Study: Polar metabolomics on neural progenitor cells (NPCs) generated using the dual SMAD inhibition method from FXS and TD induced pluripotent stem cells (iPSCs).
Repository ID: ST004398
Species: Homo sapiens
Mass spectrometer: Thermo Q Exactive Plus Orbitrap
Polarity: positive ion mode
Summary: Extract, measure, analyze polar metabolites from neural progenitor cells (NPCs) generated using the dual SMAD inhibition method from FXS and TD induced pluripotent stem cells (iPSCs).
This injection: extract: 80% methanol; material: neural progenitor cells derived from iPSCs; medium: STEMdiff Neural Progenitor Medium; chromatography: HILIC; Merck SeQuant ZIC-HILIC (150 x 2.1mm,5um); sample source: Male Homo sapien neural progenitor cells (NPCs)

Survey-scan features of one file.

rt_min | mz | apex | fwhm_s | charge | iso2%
2.93 | 178.108 | 6.2e4 | 13 | - | -
2.96 | 235.111 | 8.8e4 | 41 | - | -
2.98 | 84.620 | 8.1e4 | 24 | - | -
2.98 | 826.499 | 7.6e4 | 13 | - | -
2.98 | 198.113 | 6.3e4 | 10 | - | -
3.00 | 269.211 | 6.7e4 | 20 | - | -
3.00 | 615.713 | 5.8e4 | 14 | - | -
3.03 | 804.988 | 9.8e4 | 14 | - | -
3.03 | 212.237 | 8.2e4 | 27 | - | -
3.03 | 103.087 | 4.9e4 | 13 | - | -
3.05 | 601.037 | 7.7e4 | 14 | - | -
3.05 | 235.080 | 6.4e4 | 21 | - | -
3.05 | 158.118 | 6.0e4 | 19 | - | -
3.05 | 76.074 | 5.9e4 | 27 | - | -
3.05 | 147.113 | 5.5e4 | 14 | - | -
3.08 | 572.355 | 9.8e4 | 24 | - | -
3.08 | 304.276 | 8.9e4 | 20 | - | -
3.08 | 284.295 | 8.5e4 | 81 | - | -
3.08 | 280.162 | 8.4e4 | 50 | - | -
3.08 | 79.463 | 6.6e4 | 23 | - | -
3.10 | 194.118 | 3.0e5 | 189 | - | -
3.10 | 150.058 | 2.6e5 | 28 | - | -
3.10 | 89.071 | 1.5e5 | 177 | - | -
3.10 | 377.229 | 6.4e4 | 78 | - | -
3.10 | 208.154 | 5.5e4 | 7 | - | -
3.10 | 352.248 | 4.6e4 | 13 | - | -
3.12 | 104.053 | 1.5e5 | 26 | - | -
3.12 | 133.032 | 8.9e4 | 23 | - | -
3.12 | 136.076 | 6.2e4 | 9 | - | -
3.12 | 201.123 | 4.7e4 | 6 | - | -
3.15 | 355.063 | 4.1e5 | 14 | 1 | -
3.15 | 269.099 | 3.1e5 | 185 | 1 | -
3.15 | 398.232 | 1.9e5 | 179 | - | -
3.15 | 516.427 | 1.6e5 | 110 | - | -
3.15 | 146.063 | 1.3e5 | 28 | - | -
3.15 | 284.197 | 1.2e5 | 96 | - | -
3.15 | 194.065 | 7.6e4 | 14 | - | -
3.15 | 251.089 | 6.9e4 | 39 | - | -
3.15 | 190.050 | 6.8e4 | 73 | - | -
3.15 | 107.071 | 6.3e4 | 13 | - | -
3.17 | 202.180 | 4.8e5 | 56 | 1 | -
3.17 | 80.050 | 9.6e4 | 151 | - | -
3.17 | 124.052 | 7.9e4 | 14 | - | -
3.17 | 152.107 | 5.7e4 | 20 | - | -
3.17 | 185.117 | 5.1e4 | 14 | - | -
3.19 | 174.058 | 1.7e5 | 31 | - | -
3.19 | 348.326 | 1.5e5 | 26 | - | -
3.22 | 250.086 | 3.2e5 | 97 | - | -
3.22 | 97.040 | 1.7e5 | 68 | - | -
3.22 | 314.181 | 1.7e5 | 48 | - | -
3.22 | 522.597 | 1.0e5 | 53 | - | -
3.22 | 297.154 | 9.5e4 | 27 | - | -
3.22 | 105.111 | 7.7e4 | 10 | - | -
3.22 | 226.180 | 7.5e4 | 51 | - | -
3.22 | 173.165 | 5.7e4 | 50 | - | -
3.22 | 271.319 | 5.2e4 | 13 | - | -
3.22 | 244.098 | 5.0e4 | 29 | - | -
3.22 | 81.070 | 4.8e4 | 17 | - | -
3.24 | 246.139 | 1.1e5 | 30 | - | -
3.24 | 300.202 | 7.2e4 | 36 | - | -
3.26 | 176.164 | 1.6e5 | 17 | - | -
3.26 | 488.394 | 9.8e4 | 128 | - | -
3.26 | 178.036 | 7.2e4 | 17 | - | -
3.26 | 209.069 | 5.6e4 | 7 | - | -
3.26 | 144.077 | 4.6e4 | 14 | - | -
3.29 | 167.093 | 4.1e5 | 19 | - | -
3.29 | 311.164 | 3.2e5 | 186 | - | -
3.29 | 188.128 | 1.4e5 | 27 | - | -
3.29 | 124.112 | 1.0e5 | 29 | - | -
3.29 | 261.121 | 9.6e4 | 64 | - | -
3.29 | 88.048 | 8.3e4 | 94 | - | -
3.29 | 153.091 | 7.0e4 | 46 | - | -
3.29 | 331.318 | 7.0e4 | 9 | - | -
3.29 | 120.056 | 6.3e4 | 11 | - | -
3.29 | 83.086 | 5.5e4 | 11 | - | -
3.29 | 125.096 | 5.3e4 | 24 | - | -
3.31 | 170.118 | 3.4e5 | 29 | - | -
3.31 | 98.060 | 1.4e5 | 100 | - | -
3.31 | 206.048 | 8.7e4 | 21 | - | -
3.31 | 226.123 | 5.3e4 | 14 | - | -
3.31 | 204.087 | 4.7e4 | 23 | - | -
3.34 | 142.123 | 1.5e5 | 43 | - | -
3.34 | 210.196 | 1.3e5 | 71 | - | -
3.34 | 154.086 | 6.5e4 | 69 | - | -
3.34 | 132.121 | 6.4e4 | 50 | - | -
3.36 | 89.108 | 2.7e5 | 103 | - | -
3.36 | 250.093 | 2.5e5 | 16 | - | -
3.36 | 170.092 | 1.5e5 | 24 | - | -
3.36 | 200.201 | 6.1e4 | 56 | - | -
3.36 | 171.138 | 4.9e4 | 11 | - | -
3.38 | 391.284 | 1.7e5 | 115 | - | -
3.38 | 142.061 | 9.0e4 | 158 | - | -
3.38 | 560.471 | 6.3e4 | 44 | - | -
3.38 | 73.085 | 5.9e4 | 67 | - | -
3.38 | 177.077 | 5.3e4 | 16 | - | -
3.38 | 264.196 | 4.9e4 | 19 | - | -
3.41 | 103.076 | 3.0e5 | 9 | - | -
3.41 | 330.315 | 2.7e5 | 7 | - | -
3.41 | 302.284 | 1.9e5 | 33 | - | -
3.41 | 346.310 | 1.7e5 | 27 | - | -
3.41 | 318.279 | 1.3e5 | 24 | - | -
3.41 | 185.111 | 9.1e4 | 20 | - | -
3.41 | 221.095 | 7.8e4 | 26 | - | -
3.41 | 232.076 | 7.1e4 | 37 | - | -
3.41 | 130.032 | 6.5e4 | 23 | - | -
3.41 | 74.080 | 6.1e4 | 21 | - | -
3.41 | 182.190 | 5.8e4 | 27 | - | -
3.41 | 93.041 | 4.9e4 | 24 | - | -
3.41 | 277.105 | 4.9e4 | 10 | - | -
3.41 | 113.060 | 4.8e4 | 19 | - | -
3.43 | 253.128 | 1.3e5 | 26 | - | -
3.43 | 94.046 | 6.7e4 | 17 | - | -
3.43 | 165.091 | 6.1e4 | 77 | - | -
3.43 | 252.109 | 4.4e4 | 21 | - | -
3.43 | 540.330 | 3.7e4 | 13 | - | -
3.46 | 129.066 | 9.1e4 | 104 | - | -
3.46 | 154.990 | 4.8e4 | 14 | - | -
3.46 | 197.103 | 4.7e4 | 14 | - | -
3.46 | 199.108 | 4.2e4 | 11 | - | -
3.48 | 102.128 | 5.1e5 | 128 | - | -
3.48 | 169.097 | 6.7e4 | 20 | - | -
3.48 | 208.100 | 5.3e4 | 10 | - | -
3.48 | 150.077 | 4.9e4 | 11 | - | -
3.48 | 133.097 | 4.1e4 | 19 | - | -
3.50 | 210.079 | 1.0e5 | 19 | - | -
3.50 | 269.211 | 6.7e4 | 44 | - | -
3.50 | 174.149 | 5.7e4 | 16 | - | -
3.50 | 259.129 | 4.9e4 | 11 | - | -
3.50 | 747.608 | 4.4e4 | 9 | - | -
3.53 | 270.155 | 9.1e4 | 29 | - | -
3.53 | 120.066 | 8.4e4 | 101 | - | -
3.53 | 235.080 | 5.7e4 | 13 | - | -
3.55 | 157.170 | 4.5e5 | 34 | - | -
3.55 | 244.154 | 1.2e5 | 29 | - | -
3.55 | 147.076 | 7.3e4 | 46 | - | -
3.57 | 153.066 | 1.3e5 | 27 | - | -
3.57 | 204.124 | 5.0e4 | 34 | - | -
3.57 | 152.107 | 4.1e4 | 11 | - | -
3.57 | 197.154 | 3.4e4 | 10 | - | -
3.60 | 139.050 | 2.2e5 | 21 | - | -
3.60 | 106.087 | 1.1e5 | 21 | - | -
3.60 | 105.070 | 4.7e4 | 19 | - | -
3.60 | 212.106 | 4.7e4 | 19 | - | -
3.62 | 121.040 | 2.4e5 | 19 | - | -
3.62 | 134.081 | 1.4e5 | 17 | - | -
3.62 | 236.073 | 4.2e4 | 7 | - | -
3.62 | 284.170 | 3.5e4 | 14 | - | -
3.65 | 170.087 | 8.4e4 | 11 | - | -
3.65 | 172.146 | 5.1e4 | 17 | - | -
3.65 | 93.041 | 4.4e4 | 13 | - | -
3.65 | 168.946 | 4.4e4 | 16 | - | -
3.67 | 320.295 | 1.6e5 | 31 | - | -
3.67 | 238.180 | 1.2e5 | 164 | - | -
3.67 | 181.108 | 6.6e4 | 54 | - | -
3.67 | 408.272 | 5.7e4 | 30 | - | -
3.67 | 111.067 | 5.4e4 | 16 | - | -
3.67 | 550.628 | 5.3e4 | 16 | - | -
3.67 | 248.201 | 5.0e4 | 19 | - | -
3.67 | 404.236 | 4.8e4 | 27 | - | -
3.67 | 736.575 | 4.5e4 | 14 | - | -
3.69 | 196.078 | 3.1e5 | 16 | 1 | -
3.69 | 124.076 | 1.8e5 | 16 | - | -
3.69 | 273.058 | 8.2e4 | 9 | - | -
3.69 | 286.238 | 5.4e4 | 61 | - | -
3.69 | 116.062 | 5.3e4 | 31 | - | -
3.69 | 209.154 | 5.2e4 | 17 | - | -
3.69 | 140.107 | 5.0e4 | 13 | - | -
3.72 | 134.060 | 3.7e5 | 14 | - | -
3.72 | 274.055 | 2.0e5 | 16 | - | -
3.72 | 100.022 | 1.3e5 | 21 | - | -
3.72 | 171.078 | 8.4e4 | 14 | - | -
3.72 | 97.992 | 5.5e4 | 14 | - | -
3.72 | 127.050 | 5.2e4 | 56 | - | -
3.72 | 162.076 | 4.4e4 | 19 | - | -
3.72 | 147.055 | 4.3e4 | 19 | - | -
3.74 | 144.927 | 1.7e5 | 66 | - | -
3.74 | 109.032 | 9.1e4 | 11 | - | -
3.74 | 322.910 | 5.3e4 | 23 | - | -
3.74 | 107.071 | 5.2e4 | 26 | - | -
3.77 | 195.081 | 9.8e4 | 13 | - | -
3.77 | 281.207 | 4.4e4 | 11 | - | -
3.77 | 195.138 | 3.8e4 | 14 | - | -
3.79 | 82.066 | 5.8e4 | 10 | - | -
3.79 | 154.061 | 5.0e4 | 13 | - | -
3.81 | 150.055 | 6.4e5 | 14 | 1 | -
3.81 | 85.077 | 5.3e5 | 74 | - | -
3.81 | 87.092 | 3.4e5 | 36 | - | -
3.81 | 176.093 | 9.5e4 | 132 | - | -
3.81 | 246.139 | 8.1e4 | 17 | - | -
3.81 | 113.091 | 7.3e4 | 50 | - | -
3.81 | 338.341 | 7.3e4 | 84 | - | -
3.81 | 98.097 | 6.7e4 | 81 | - | -
3.81 | 182.190 | 5.9e4 | 27 | - | -
3.81 | 186.112 | 5.2e4 | 24 | - | -
3.81 | 217.118 | 5.2e4 | 17 | - | -
3.81 | 165.102 | 5.0e4 | 20 | - | -
3.84 | 167.082 | 7.8e4 | 31 | - | -
3.84 | 99.067 | 6.5e4 | 69 | - | -
3.86 | 85.029 | 7.7e4 | 20 | - | -
3.88 | 226.118 | 3.3e5 | 27 | - | -
3.88 | 377.145 | 5.5e4 | 16 | - | -
3.88 | 233.152 | 4.7e4 | 9 | - | -
3.88 | 169.122 | 4.3e4 | 14 | - | -
3.88 | 312.130 | 3.8e4 | 6 | - | -
3.91 | 242.284 | 2.5e5 | 6 | - | -
3.91 | 213.160 | 1.7e5 | 83 | - | -
3.91 | 218.211 | 1.7e5 | 31 | - | -
3.91 | 209.102 | 1.1e5 | 38 | - | -
3.91 | 136.112 | 9.2e4 | 69 | - | -
3.91 | 151.062 | 8.2e4 | 26 | - | -
3.91 | 178.098 | 8.0e4 | 60 | - | -
3.91 | 139.075 | 7.9e4 | 27 | - | -
3.91 | 160.116 | 6.3e4 | 61 | - | -
3.91 | 125.090 | 6.1e4 | 19 | - | -
3.91 | 399.236 | 5.9e4 | 69 | - | -
3.91 | 105.074 | 5.4e4 | 33 | - | -
3.91 | 400.887 | 5.1e4 | 13 | - | -
3.91 | 278.202 | 4.7e4 | 27 | - | -
3.93 | 128.954 | 6.1e5 | 64 | - | -
3.93 | 267.159 | 6.8e4 | 37 | - | -
3.93 | 205.086 | 6.1e4 | 46 | - | -
3.93 | 154.990 | 5.0e4 | 19 | - | -
3.96 | 142.098 | 5.2e4 | 17 | - | -
3.96 | 168.123 | 4.8e4 | 11 | - | -
3.96 | 277.128 | 4.6e4 | 24 | - | -
3.96 | 327.078 | 4.5e4 | 10 | - | -
3.96 | 187.108 | 3.8e4 | 11 | - | -
3.98 | 193.095 | 1.1e5 | 90 | - | -
3.98 | 141.051 | 6.1e4 | 39 | - | -
3.98 | 118.069 | 5.9e4 | 17 | - | -
4.00 | 128.107 | 1.6e5 | 53 | - | -
4.00 | 362.211 | 1.2e5 | 87 | - | -
4.00 | 254.102 | 7.1e4 | 16 | - | -
4.00 | 268.212 | 7.1e4 | 30 | - | -
4.00 | 173.165 | 5.4e4 | 13 | - | -
4.03 | 150.113 | 6.3e5 | 23 | 1 | -
4.03 | 172.043 | 1.4e5 | 28 | - | -
4.03 | 157.134 | 7.8e4 | 66 | - | -
4.03 | 232.170 | 6.1e4 | 20 | - | -
4.03 | 211.096 | 5.3e4 | 29 | - | -
4.05 | 146.980 | 6.0e5 | 9 | - | -
4.05 | 100.040 | 1.7e5 | 178 | - | -
4.05 | 179.093 | 1.7e5 | 56 | - | -
4.05 | 156.102 | 1.7e5 | 45 | - | -
4.05 | 158.081 | 1.0e5 | 100 | - | -
4.05 | 94.066 | 7.7e4 | 83 | - | -
4.05 | 269.161 | 7.4e4 | 14 | - | -
4.05 | 550.628 | 6.0e4 | 20 | - | -
4.05 | 408.272 | 5.7e4 | 13 | - | -
4.05 | 81.070 | 5.0e4 | 20 | - | -
4.08 | 197.165 | 2.9e5 | 9 | - | -
4.08 | 214.253 | 2.4e5 | 27 | - | -
4.08 | 157.079 | 2.2e5 | 9 | - | -
4.08 | 200.143 | 2.2e5 | 17 | - | -
4.08 | 150.066 | 1.2e5 | 127 | - | -
4.08 | 243.185 | 1.1e5 | 24 | - | -
4.08 | 200.237 | 1.1e5 | 46 | - | -
4.08 | 114.128 | 9.7e4 | 85 | - | -
4.08 | 177.077 | 9.3e4 | 36 | - | -
4.08 | 173.082 | 8.9e4 | 56 | - | -
4.08 | 344.228 | 8.6e4 | 19 | - | -
4.08 | 112.076 | 8.3e4 | 98 | - | -
4.08 | 321.131 | 7.9e4 | 10 | - | -
4.08 | 141.102 | 7.7e4 | 67 | - | -
4.08 | 198.128 | 7.6e4 | 20 | - | -
4.08 | 233.078 | 7.4e4 | 19 | - | -
4.08 | 271.319 | 7.1e4 | 34 | - | -
4.08 | 224.092 | 6.2e4 | 14 | - | -
4.08 | 164.107 | 5.7e4 | 10 | - | -
4.08 | 264.196 | 5.7e4 | 13 | - | -
4.08 | 182.093 | 5.6e4 | 30 | - | -
4.08 | 108.081 | 5.5e4 | 7 | - | -
4.08 | 236.149 | 5.3e4 | 13 | - | -
4.08 | 181.097 | 5.2e4 | 26 | - | -
4.08 | 129.055 | 4.8e4 | 16 | - | -
4.10 | 268.104 | 3.9e5 | 16 | - | -
4.10 | 136.076 | 1.0e5 | 108 | - | -
4.10 | 339.264 | 8.4e4 | 88 | - | -
4.10 | 120.056 | 5.2e4 | 30 | - | -
4.10 | 110.097 | 4.7e4 | 10 | - | -
4.12 | 380.241 | 1.9e5 | 20 | - | -
4.12 | 222.151 | 1.8e5 | 16 | - | -
4.12 | 306.072 | 1.3e5 | 14 | - | -
4.12 | 138.055 | 7.6e4 | 78 | - | -
4.15 | 325.179 | 6.5e5 | 24 | - | -
4.15 | 455.185 | 2.3e5 | 24 | - | -
4.15 | 532.439 | 2.1e5 | 115 | - | -
4.15 | 489.213 | 8.2e4 | 6 | - | -
4.15 | 232.076 | 7.3e4 | 21 | - | -
4.15 | 109.065 | 5.7e4 | 9 | - | -
4.17 | 266.080 | 5.2e5 | 27 | 1 | -
4.17 | 87.100 | 4.3e5 | 6 | - | -
4.17 | 487.189 | 2.5e5 | 13 | - | -
4.17 | 261.075 | 2.5e5 | 25 | - | -
4.17 | 702.288 | 1.6e5 | 16 | - | -
4.17 | 83.085 | 1.3e5 | 20 | - | -
4.17 | 164.038 | 1.1e5 | 20 | - | -
4.17 | 222.160 | 1.1e5 | 10 | - | -
4.17 | 222.012 | 9.6e4 | 6 | - | -
4.17 | 197.129 | 6.6e4 | 46 | - | -
4.17 | 178.086 | 6.4e4 | 21 | - | -
4.17 | 225.196 | 6.1e4 | 69 | - | -
4.17 | 392.287 | 5.3e4 | 14 | - | -
4.19 | 433.203 | 6.4e5 | 17 | 1 | -
4.19 | 222.082 | 3.2e5 | 13 | - | -
4.19 | 676.293 | 2.6e5 | 23 | 1 | -
4.19 | 225.123 | 1.4e5 | 8 | - | -
4.19 | 222.222 | 1.3e5 | 18 | - | -
4.19 | 380.221 | 9.8e4 | 17 | - | -
4.19 | 168.113 | 9.0e4 | 48 | - | -
4.19 | 157.097 | 8.9e4 | 92 | - | -
4.22 | 902.467 | 4.7e5 | 10 | 1 | 19
4.22 | 481.180 | 3.7e5 | 18 | - | -
4.22 | 90.055 | 2.9e5 | 21 | - | -
4.22 | 709.390 | 2.6e5 | 13 | - | -
4.22 | 708.296 | 2.4e5 | 14 | - | -
4.22 | 76.257 | 1.4e5 | 9 | - | -
4.22 | 923.396 | 1.3e5 | 11 | - | -
4.22 | 282.053 | 1.2e5 | 31 | - | -
4.22 | 309.184 | 1.2e5 | 21 | - | -
4.22 | 100.824 | 1.2e5 | 11 | - | -
4.22 | 153.077 | 1.1e5 | 152 | - | -
4.22 | 155.082 | 8.8e4 | 65 | - | -
4.22 | 170.093 | 7.4e4 | 36 | - | -
4.22 | 213.124 | 6.7e4 | 34 | - | -
4.22 | 106.053 | 5.7e4 | 54 | - | -
4.24 | 683.306 | 5.1e5 | 13 | 2 | -
4.24 | 285.124 | 4.4e5 | 27 | - | -
4.24 | 467.201 | 2.6e5 | 20 | - | -
4.24 | 214.099 | 8.6e4 | 70 | - | -
4.24 | 73.814 | 6.6e4 | 7 | - | -
4.24 | 148.043 | 6.5e4 | 13 | - | -
4.24 | 93.041 | 6.1e4 | 17 | - | -
4.26 | 295.205 | 4.3e5 | 18 | - | -
4.26 | 223.733 | 1.9e5 | 10 | - | -
4.26 | 220.516 | 1.8e5 | 13 | - | -
4.26 | 193.134 | 1.3e5 | 121 | - | -
4.26 | 203.103 | 1.0e5 | 18 | - | -
4.26 | 239.128 | 9.1e4 | 104 | - | -
4.26 | 253.158 | 7.5e4 | 6 | - | -
4.26 | 509.170 | 6.7e4 | 14 | - | -
4.29 | 222.101 | 4.3e5 | 18 | - | -
4.29 | 288.253 | 3.0e5 | 27 | 1 | -
4.29 | 392.221 | 2.2e5 | 23 | - | -
4.29 | 222.095 | 1.7e5 | 16 | - | -
4.29 | 222.140 | 1.6e5 | 18 | - | -
4.29 | 321.220 | 1.4e5 | 14 | - | -
4.29 | 76.257 | 1.2e5 | 10 | - | -
4.29 | 295.168 | 1.2e5 | 13 | - | -
4.29 | 178.097 | 9.6e4 | 30 | - | -
4.29 | 176.143 | 9.2e4 | 20 | - | -
4.29 | 685.304 | 9.0e4 | 8 | - | -
4.29 | 283.168 | 8.9e4 | 13 | - | -
4.29 | 343.189 | 8.3e4 | 18 | - | -
4.31 | 169.134 | 6.7e5 | 6 | - | -
4.31 | 146.980 | 6.0e5 | 7 | - | -
4.31 | 270.315 | 6.0e5 | 11 | - | -
4.31 | 223.153 | 6.0e5 | 6 | - | -
4.31 | 136.087 | 5.2e5 | 98 | - | -
4.31 | 102.092 | 5.2e5 | 122 | - | -
4.31 | 99.056 | 5.1e5 | 177 | - | -
4.31 | 155.154 | 4.9e5 | 6 | - | -
4.31 | 109.076 | 4.9e5 | 8 | - | -
4.31 | 172.112 | 4.8e5 | 7 | - | -
4.31 | 129.139 | 4.4e5 | 8 | - | -
4.31 | 261.110 | 4.3e5 | 10 | - | -
4.31 | 200.184 | 4.0e5 | 198 | - | -
4.31 | 157.079 | 4.0e5 | 7 | - | -
4.31 | 149.074 | 3.7e5 | 10 | - | -
4.31 | 279.093 | 3.7e5 | 6 | - | -
4.31 | 163.098 | 3.6e5 | 48 | - | -
4.31 | 242.284 | 3.6e5 | 8 | - | -
4.31 | 139.123 | 3.6e5 | 7 | - | -
4.31 | 289.162 | 3.4e5 | 10 | - | -
4.31 | 175.098 | 3.2e5 | 18 | - | -
4.31 | 148.087 | 3.0e5 | 6 | - | -
4.31 | 115.087 | 3.0e5 | 14 | - | -
4.31 | 298.347 | 2.8e5 | 35 | - | -
4.31 | 280.169 | 2.8e5 | 14 | - | -
4.31 | 164.093 | 2.7e5 | 6 | - | -
4.31 | 217.105 | 2.7e5 | 11 | - | -
4.31 | 125.107 | 2.6e5 | 6 | - | -
4.31 | 107.061 | 2.6e5 | 10 | - | -
4.31 | 138.103 | 2.5e5 | 14 | - | -
4.31 | 154.097 | 2.5e5 | 74 | - | -
4.31 | 151.097 | 2.5e5 | 85 | - | -
4.31 | 197.165 | 2.4e5 | 10 | - | -
4.31 | 123.092 | 2.3e5 | 6 | - | -
4.31 | 262.069 | 2.2e5 | 25 | - | -
4.31 | 143.118 | 2.2e5 | 7 | - | -
4.31 | 144.102 | 2.1e5 | 27 | - | -
4.31 | 126.103 | 2.0e5 | 18 | - | -
4.31 | 261.131 | 2.0e5 | 24 | - | -
4.31 | 185.128 | 1.8e5 | 14 | - | -
4.31 | 193.108 | 1.8e5 | 13 | - | -
4.31 | 294.184 | 1.8e5 | 8 | - | -
4.31 | 139.087 | 1.8e5 | 41 | - | -
4.31 | 137.071 | 1.6e5 | 37 | - | -
4.31 | 177.113 | 1.6e5 | 38 | - | -
4.31 | 161.082 | 1.1e5 | 100 | - | -
